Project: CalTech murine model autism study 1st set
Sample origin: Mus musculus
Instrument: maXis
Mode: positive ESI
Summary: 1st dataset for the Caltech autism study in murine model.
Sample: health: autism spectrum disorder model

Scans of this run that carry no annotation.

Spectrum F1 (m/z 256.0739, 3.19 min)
82.0312 = 99
86.0976 = 158
100.0186 = 57
101.0013 = 66
107.0831 = 57
112.0493 = 999
130.1012 = 62
132.9557 = 106
140.9678 = 51
142.9563 = 51
149.0716 = 55
150.9631 = 59
153.9918 = 57
155.9730 = 385
156.9722 = 64
171.9849 = 66
173.1218 = 57
173.9639 = 97
173.9869 = 106
179.1388 = 55
191.9707 = 59
195.1392 = 51
196.0016 = 53
197.0111 = 66
197.0613 = 77
226.9855 = 86
231.9792 = 57
251.1477 = 79

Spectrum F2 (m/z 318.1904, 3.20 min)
84.0425 = 53
93.0675 = 40
97.0656 = 46
99.0797 = 38
112.0437 = 40
115.0407 = 36
115.0734 = 86
120.0778 = 36
123.1193 = 41
141.0552 = 41
147.0785 = 44
154.9816 = 51
156.0737 = 36
171.1097 = 58
193.9491 = 39
202.0836 = 40
203.0978 = 93
211.1449 = 40
219.0220 = 58
224.1035 = 51
257.0708 = 38
259.1098 = 62
289.1534 = 46
305.0284 = 38
306.1591 = 51
314.6736 = 54
316.1823 = 130
318.1882 = 999

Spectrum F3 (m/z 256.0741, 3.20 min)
104.1032 = 70
112.0480 = 999
115.0834 = 75
120.0402 = 75
120.0788 = 174
125.0013 = 87
127.1276 = 84
131.1057 = 75
132.9581 = 203
136.0704 = 81
142.9480 = 99
148.9724 = 70
153.0089 = 116
153.9737 = 81
155.9746 = 476
167.0241 = 81
170.1378 = 84
173.9818 = 531
181.1291 = 93
191.9696 = 212
194.9431 = 75
206.9851 = 81
211.0580 = 87
217.0124 = 96
219.0240 = 122
230.9711 = 73
248.1507 = 93
254.1157 = 136

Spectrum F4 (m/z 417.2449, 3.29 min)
76.0235 = 26
86.0944 = 125
129.1026 = 46
130.0511 = 28
156.1139 = 33
157.9786 = 26
158.0923 = 33
165.9064 = 24
173.1274 = 90
175.1192 = 100
197.1288 = 82
201.1132 = 24
230.1102 = 76
240.1407 = 30
257.1228 = 26
271.1759 = 99
288.1954 = 24
340.1897 = 23
348.7003 = 23
360.8600 = 23
387.2392 = 47
392.7151 = 23
399.2378 = 24
415.1559 = 32
415.2019 = 33
415.2362 = 25
415.7302 = 38
417.2448 = 999

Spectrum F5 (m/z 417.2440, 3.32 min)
84.0417 = 37
86.0955 = 94
129.1014 = 34
130.0473 = 44
134.1524 = 22
175.1186 = 74
185.1689 = 33
189.1242 = 20
201.1252 = 22
207.1086 = 18
225.1199 = 58
236.9012 = 20
250.1251 = 18
256.0893 = 20
271.1727 = 28
272.2051 = 20
310.1896 = 19
315.1446 = 19
346.1818 = 20
357.4010 = 19
372.9327 = 20
374.6758 = 18
375.1652 = 19
399.2345 = 29
411.4600 = 18
414.7241 = 46
415.2196 = 114
417.2442 = 999

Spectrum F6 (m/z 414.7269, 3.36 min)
84.0465 = 98
84.0774 = 112
86.0950 = 335
127.0858 = 124
129.1034 = 299
136.0656 = 105
157.0986 = 88
185.1638 = 299
199.1086 = 129
203.0998 = 184
209.9845 = 98
213.1207 = 88
213.1579 = 241
214.1603 = 122
255.1083 = 127
308.0977 = 108
358.2055 = 213
359.7041 = 153
375.0289 = 84
377.8891 = 122
382.7245 = 84
401.1969 = 88
407.6957 = 117
408.8875 = 84
412.1923 = 84
412.9401 = 112
413.1580 = 131
414.7259 = 999

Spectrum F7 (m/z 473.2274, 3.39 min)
86.0963 = 101
102.0533 = 89
104.0538 = 91
116.0667 = 74
136.0600 = 285
213.1290 = 88
236.0602 = 192
237.0634 = 116
238.0747 = 84
263.0836 = 97
284.1100 = 124
293.1093 = 67
298.0913 = 116
301.1446 = 89
328.1262 = 70
345.1272 = 76
346.9266 = 70
360.1404 = 373
370.6696 = 97
416.2321 = 80
450.2056 = 68
468.8738 = 68
470.2581 = 124
470.7708 = 82
471.1177 = 88
471.2204 = 133
471.2562 = 226
473.2217 = 999

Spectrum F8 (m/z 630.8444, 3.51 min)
129.1013 = 606
157.0699 = 178
172.0792 = 165
218.1519 = 183
239.1161 = 165
243.1414 = 214
244.1388 = 152
292.1621 = 308
356.1584 = 232
407.2435 = 156
428.2884 = 170
440.5040 = 214
445.1116 = 187
451.2478 = 165
539.2539 = 156
548.5621 = 161
550.6212 = 161
550.9420 = 156
591.0004 = 196
597.0190 = 201
618.2877 = 156
626.9709 = 196
627.3524 = 196
627.8055 = 183
628.2829 = 170
628.3203 = 210
628.7896 = 187
630.8452 = 999

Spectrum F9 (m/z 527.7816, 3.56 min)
84.0796 = 62
86.0946 = 80
101.0700 = 39
129.1030 = 226
130.1056 = 63
136.0626 = 54
143.1170 = 65
169.1330 = 39
171.1125 = 47
175.1164 = 73
187.1431 = 448
188.1456 = 59
199.1068 = 46
204.1026 = 39
223.0716 = 38
240.0972 = 40
240.1330 = 66
286.1307 = 58
303.2118 = 101
359.1890 = 42
453.9129 = 129
524.9593 = 982
525.2934 = 999
525.4507 = 46
525.6282 = 580
525.9096 = 54
525.9560 = 221
527.7812 = 337

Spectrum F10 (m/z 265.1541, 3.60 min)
84.0786 = 183
85.0264 = 209
86.0894 = 202
86.0978 = 235
90.0548 = 170
117.0712 = 163
120.0642 = 189
120.0803 = 242
121.0831 = 411
122.0193 = 196
130.0474 = 196
158.9614 = 215
166.0838 = 215
194.0627 = 300
197.0971 = 183
201.1451 = 209
203.9327 = 261
207.0474 = 196
209.7729 = 222
219.0857 = 183
220.0951 = 163
221.9528 = 202
221.9772 = 333
222.9948 = 183
227.8194 = 163
247.1910 = 209
263.1649 = 229
265.1554 = 999

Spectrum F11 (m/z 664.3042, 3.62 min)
147.0918 = 238
159.8178 = 139
191.0701 = 106
201.0882 = 106
212.0612 = 154
214.0854 = 130
217.1173 = 296
226.1188 = 308
284.1188 = 130
303.1051 = 118
330.1243 = 211
390.9629 = 172
423.1386 = 112
448.1678 = 124
462.1621 = 145
525.1793 = 121
530.0416 = 112
563.9499 = 115
622.8564 = 109
626.2863 = 178
658.2463 = 109
660.8450 = 263
661.0005 = 229
661.1136 = 193
661.3328 = 305
662.2472 = 118
662.7036 = 190
664.3077 = 999

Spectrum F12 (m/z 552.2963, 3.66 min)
86.0978 = 241
120.0818 = 232
129.1005 = 454
130.0458 = 285
130.0832 = 193
145.1059 = 193
147.1149 = 627
169.1165 = 217
183.1461 = 227
195.1044 = 333
197.1287 = 232
198.1333 = 183
213.0847 = 193
246.1797 = 483
307.0168 = 217
308.1578 = 439
309.1750 = 179
328.1444 = 285
343.2296 = 758
344.1827 = 179
422.2078 = 241
442.2313 = 203
487.7120 = 236
509.2524 = 217
540.2599 = 270
543.2830 = 285
543.7589 = 203
552.2964 = 999

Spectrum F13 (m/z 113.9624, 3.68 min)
90.9466 = 441
100.9377 = 109
108.0126 = 113
113.9628 = 999

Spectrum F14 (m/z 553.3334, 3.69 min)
84.0802 = 34
102.0557 = 30
129.1008 = 53
130.0829 = 50
147.1121 = 59
156.0786 = 35
169.1082 = 27
169.1324 = 68
179.0827 = 32
183.1100 = 46
195.1137 = 38
197.1286 = 40
295.6950 = 33
308.1613 = 64
343.2339 = 156
406.1602 = 30
527.4956 = 45
531.4918 = 35
543.9747 = 36
544.3099 = 29
550.2883 = 55
550.5817 = 31
550.9600 = 37
551.0616 = 33
551.2832 = 42
551.3057 = 46
551.7975 = 53
553.3331 = 999

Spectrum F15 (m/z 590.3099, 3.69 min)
120.0809 = 336
129.1013 = 650
201.1203 = 157
216.1270 = 225
226.1203 = 170
237.1395 = 272
257.2065 = 191
263.1392 = 166
274.1196 = 179
325.1847 = 166
346.6909 = 183
402.2186 = 225
443.5189 = 187
444.2674 = 196
469.2052 = 225
481.2422 = 242
488.2465 = 200
508.2618 = 183
509.2698 = 157
521.2655 = 395
525.0872 = 174
559.2211 = 183
587.3184 = 242
587.8303 = 183
588.2935 = 429
588.5982 = 289
588.7917 = 438
590.3025 = 999

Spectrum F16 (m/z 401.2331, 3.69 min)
84.0807 = 214
86.0973 = 648
116.0680 = 338
121.0807 = 255
121.9911 = 233
130.0508 = 347
183.0830 = 164
185.0889 = 292
185.1305 = 173
187.1435 = 150
197.0909 = 155
241.0853 = 150
259.0903 = 192
286.1310 = 155
305.6805 = 201
322.7944 = 173
343.1463 = 155
353.1842 = 173
358.1846 = 164
359.1882 = 164
372.0300 = 160
389.7470 = 219
390.1880 = 182
392.8871 = 164
394.1327 = 164
398.8342 = 269
399.2492 = 196
401.2317 = 999

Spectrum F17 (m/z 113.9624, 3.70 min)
90.9475 = 385
100.9424 = 205
100.9881 = 67
113.9609 = 999

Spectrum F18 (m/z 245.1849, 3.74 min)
79.0213 = 69
84.0820 = 113
85.0247 = 158
86.0940 = 752
98.9847 = 134
99.9757 = 79
110.0684 = 89
116.0030 = 86
121.0860 = 76
132.1024 = 79
144.0924 = 69
155.0884 = 55
159.0291 = 165
162.0297 = 69
162.9860 = 65
181.0015 = 79
181.0944 = 103
184.0694 = 82
187.1089 = 106
194.1276 = 96
195.0164 = 93
200.0656 = 55
221.0467 = 62
222.9968 = 76
223.8790 = 134
224.0398 = 65
228.1579 = 65
245.1882 = 999

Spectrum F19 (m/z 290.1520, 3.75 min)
88.0399 = 130
104.0517 = 999
105.0530 = 264
120.0794 = 837
129.1047 = 171
130.0654 = 180
130.0845 = 148
132.1031 = 236
145.0480 = 231
147.1125 = 222
149.1051 = 166
153.0987 = 130
155.0822 = 319
157.1309 = 171
177.1021 = 264
193.1127 = 125
194.1138 = 134
198.0437 = 143
198.1092 = 240
216.1297 = 180
225.1271 = 166
227.2096 = 148
259.1518 = 139
260.2068 = 162
269.1594 = 153
282.1402 = 134
284.1206 = 153
290.1518 = 985

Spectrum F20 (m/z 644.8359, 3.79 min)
86.0953 = 195
136.0574 = 145
148.0607 = 109
181.1053 = 114
183.1477 = 131
187.1443 = 306
201.1279 = 120
215.1356 = 128
217.0820 = 134
228.1298 = 122
274.0914 = 134
313.1456 = 128
327.1981 = 111
342.1264 = 120
374.1635 = 114
537.7762 = 295
538.2750 = 326
550.7092 = 114
616.0552 = 136
633.1941 = 114
641.3410 = 153
641.8713 = 178
642.3149 = 181
642.3655 = 120
642.6577 = 412
642.8311 = 239
642.9786 = 206
644.8354 = 999

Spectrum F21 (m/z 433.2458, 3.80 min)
86.0948 = 324
120.0784 = 88
129.0992 = 168
130.0820 = 135
132.0823 = 98
147.1119 = 183
163.0687 = 127
185.0987 = 88
185.1640 = 70
187.1410 = 97
215.1330 = 82
229.1588 = 72
233.1521 = 70
242.1835 = 105
250.0863 = 72
260.1946 = 140
307.8062 = 67
317.1367 = 80
319.1513 = 67
330.2085 = 73
354.1394 = 68
382.9690 = 93
411.0305 = 85
421.6569 = 70
428.1885 = 72
430.4974 = 130
431.2384 = 445
433.2460 = 999

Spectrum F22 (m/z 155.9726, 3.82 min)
95.0856 = 119
103.9389 = 83
110.9746 = 93
111.9840 = 244
115.9624 = 83
119.0017 = 79
120.0242 = 111
127.1083 = 54
128.9980 = 75
129.9897 = 90
130.0111 = 97
132.9556 = 305
133.9664 = 68
138.0367 = 104
142.9523 = 413
151.9654 = 57
155.9732 = 999

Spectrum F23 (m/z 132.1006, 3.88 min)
86.0961 = 833
101.0146 = 150
108.9849 = 92
130.0572 = 105
132.0999 = 999

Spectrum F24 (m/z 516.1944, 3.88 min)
96.0785 = 230
133.0632 = 147
136.0780 = 187
137.0335 = 158
138.0522 = 201
179.1406 = 144
183.1458 = 295
185.0904 = 216
189.0905 = 151
197.1269 = 172
231.0630 = 234
276.1487 = 158
313.1915 = 205
319.1320 = 151
375.1184 = 183
386.1966 = 155
388.1683 = 151
410.2299 = 155
424.9967 = 144
438.2088 = 151
439.2437 = 198
462.2637 = 158
513.2744 = 363
513.6930 = 176
514.2206 = 277
514.2772 = 496
514.3497 = 155
516.1902 = 999

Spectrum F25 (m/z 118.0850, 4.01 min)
99.9786 = 119
106.0187 = 181
118.0850 = 999

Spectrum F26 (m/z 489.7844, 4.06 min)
116.0686 = 136
120.0778 = 221
127.0814 = 214
129.1006 = 560
131.0776 = 156
155.0801 = 517
167.0817 = 262
184.1103 = 139
195.1040 = 173
197.1286 = 166
207.1138 = 204
213.1228 = 486
214.1226 = 143
226.1487 = 211
244.1294 = 211
253.1149 = 133
268.1637 = 367
275.1732 = 173
277.0919 = 156
369.2138 = 180
372.2254 = 285
381.2434 = 336
453.6586 = 173
483.2425 = 146
483.9445 = 170
487.4613 = 136
488.2620 = 269
489.7856 = 999

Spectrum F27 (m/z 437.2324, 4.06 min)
84.0774 = 107
86.0939 = 211
88.0382 = 177
102.0523 = 155
110.0682 = 155
114.0901 = 121
129.1028 = 245
130.0494 = 119
136.0800 = 116
142.0872 = 262
182.0793 = 162
197.0956 = 114
201.1231 = 138
213.1187 = 131
214.0738 = 158
218.0256 = 145
220.1083 = 136
251.0974 = 165
257.1087 = 102
297.1021 = 225
298.1104 = 116
380.4049 = 138
394.2441 = 126
396.8512 = 126
420.0928 = 112
426.0618 = 102
435.2209 = 175
437.2330 = 999

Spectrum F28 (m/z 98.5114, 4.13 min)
77.9979 = 976
87.0041 = 999
89.0171 = 299

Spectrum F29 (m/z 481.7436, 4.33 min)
84.0784 = 94
86.0955 = 999
120.0816 = 255
129.1006 = 194
134.0452 = 306
183.1463 = 155
185.0930 = 114
196.0731 = 118
226.1169 = 96
227.0959 = 102
230.1155 = 104
244.1643 = 251
245.1674 = 94
264.9620 = 98
300.1580 = 185
360.2291 = 147
397.2485 = 130
415.2259 = 155
425.7572 = 137
456.2153 = 155
470.2542 = 271
471.2676 = 126
472.7353 = 90
478.9187 = 110
479.6894 = 110
479.7583 = 90
480.1435 = 96
481.7486 = 332

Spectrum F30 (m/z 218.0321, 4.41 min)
84.0505 = 957
93.0671 = 680
98.9869 = 744
127.9824 = 468
131.0860 = 404
132.0119 = 447
156.0437 = 553
158.0643 = 638
171.1064 = 510
176.0147 = 723
176.9464 = 532
178.9958 = 468
182.0383 = 680
192.9989 = 340
195.0129 = 999
195.0641 = 468
